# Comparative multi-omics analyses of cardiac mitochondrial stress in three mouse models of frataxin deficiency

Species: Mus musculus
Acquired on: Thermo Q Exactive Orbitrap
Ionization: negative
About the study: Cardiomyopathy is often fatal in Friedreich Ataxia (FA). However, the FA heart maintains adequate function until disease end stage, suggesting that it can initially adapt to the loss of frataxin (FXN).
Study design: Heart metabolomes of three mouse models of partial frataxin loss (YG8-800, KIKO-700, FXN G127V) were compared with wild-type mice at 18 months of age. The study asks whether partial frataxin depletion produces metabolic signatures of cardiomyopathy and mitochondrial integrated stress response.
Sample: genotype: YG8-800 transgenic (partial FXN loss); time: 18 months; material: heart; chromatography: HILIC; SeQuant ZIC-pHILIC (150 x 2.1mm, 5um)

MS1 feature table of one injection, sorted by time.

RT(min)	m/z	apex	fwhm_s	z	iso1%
6.08	109.000	5.7e4	15	-	-
6.08	119.031	3.2e4	63	-	-
6.08	141.011	3.2e4	47	-	-
6.08	177.032	2.5e4	36	-	-
6.10	180.033	6.4e4	11	-	-
6.10	187.109	3.1e4	25	-	-
6.10	149.945	3.1e4	141	-	-
6.12	456.072	3.2e4	8	-	-
6.12	112.023	3.0e4	35	-	-
6.12	299.161	2.7e4	15	-	-
6.14	228.051	1.3e5	13	-	-
6.14	341.084	6.8e4	14	-	-
6.14	327.072	4.2e4	11	-	-
6.14	135.066	2.7e4	13	-	-
6.16	85.029	2.0e5	19	-	-
6.16	122.025	1.9e5	22	-	-
6.16	151.061	1.1e5	14	-	-
6.16	171.043	6.5e4	9	-	-
6.16	148.906	5.1e4	18	-	-
6.16	181.072	4.7e4	10	-	-
6.16	232.119	3.3e4	11	-	-
6.16	173.040	2.5e4	10	-	-
6.16	234.992	2.5e4	10	-	-
6.18	146.908	1.2e5	18	-	-
6.20	137.036	2.6e5	19	1	7
6.20	213.124	1.9e5	13	1	10
6.20	245.078	7.5e4	11	-	-
6.20	263.117	6.3e4	11	-	-
6.20	273.146	5.1e4	14	-	-
6.20	281.054	4.9e4	9	-	-
6.20	305.099	4.1e4	9	-	-
6.20	294.005	2.9e4	11	-	-
6.23	400.197	8.2e4	13	1	19
6.23	177.023	5.1e4	11	-	-
6.23	168.066	4.4e4	18	-	-
6.23	223.076	3.8e4	10	-	-
6.23	248.058	3.5e4	80	-	-
6.27	155.002	3.2e5	19	-	-
6.27	138.056	1.0e5	14	-	-
6.27	112.015	4.1e4	8	-	-
6.29	202.018	2.5e4	35	-	-
6.33	135.027	2.3e4	9	-	-
6.35	202.108	2.2e5	10	1	9
6.35	183.006	1.5e5	10	-	-
6.35	135.895	4.2e4	14	-	-
6.35	185.003	4.1e4	12	-	-
6.35	296.975	3.2e4	12	-	-
6.38	118.918	3.0e5	13	-	-
6.38	293.052	2.4e5	9	1	10
6.38	124.004	2.0e5	415	-	-
6.38	192.990	1.3e5	14	-	-
6.38	136.892	1.2e5	14	-	-
6.38	171.008	1.1e5	10	-	-
6.38	157.013	1.1e5	12	-	-
6.38	375.055	6.7e4	9	-	-
6.38	100.961	5.9e4	217	-	-
6.38	117.929	3.4e4	36	-	-
6.38	359.046	3.4e4	12	-	-
6.38	88.988	3.0e4	12	-	-
6.38	346.119	2.8e4	12	-	-
6.38	137.892	2.6e4	9	-	-
6.38	457.058	2.6e4	7	-	-
6.38	397.036	2.6e4	7	-	-
6.40	299.037	2.9e5	13	1	9
6.40	98.967	2.1e5	12	-	-
6.40	124.999	1.4e5	57	-	-
6.40	136.028	5.8e4	10	-	-
6.40	145.014	5.4e4	13	-	-
6.40	274.993	5.1e4	14	-	-
6.40	194.987	4.5e4	13	-	-
6.40	173.005	4.2e4	10	-	-
6.40	168.005	4.1e4	12	-	-
6.40	239.016	3.4e4	12	-	-
6.40	158.939	2.8e4	13	-	-
6.40	336.993	2.6e4	8	-	-
6.40	381.028	2.6e4	10	-	-
6.40	315.011	2.6e4	10	-	-
6.42	321.019	1.8e5	12	1	11
6.42	213.088	1.5e5	10	-	-
6.42	136.991	5.6e4	12	-	-
6.42	403.022	4.5e4	12	-	-
6.44	220.009	1.2e5	17	-	-
6.46	210.044	3.6e4	11	-	-
6.49	381.009	2.3e4	43	-	-
6.51	365.031	5.9e4	34	1	24
6.51	328.984	5.4e4	45	-	-
6.51	345.015	5.3e4	33	-	-
6.51	387.026	4.5e4	41	-	-
6.51	447.035	3.5e4	17	-	-
6.51	434.108	2.4e4	44	-	-
6.53	305.023	1.0e5	47	-	-
6.53	258.146	4.7e4	15	-	-
6.53	270.942	2.4e4	47	-	-
6.55	275.088	2.0e5	12	1	11
6.55	226.083	2.4e4	11	-	-
6.57	149.989	4.3e4	45	-	-
6.57	101.981	3.5e4	21	-	-
6.60	187.109	4.3e4	13	-	-
6.60	330.060	2.6e4	40	-	-
6.62	143.991	1.3e5	30	-	-
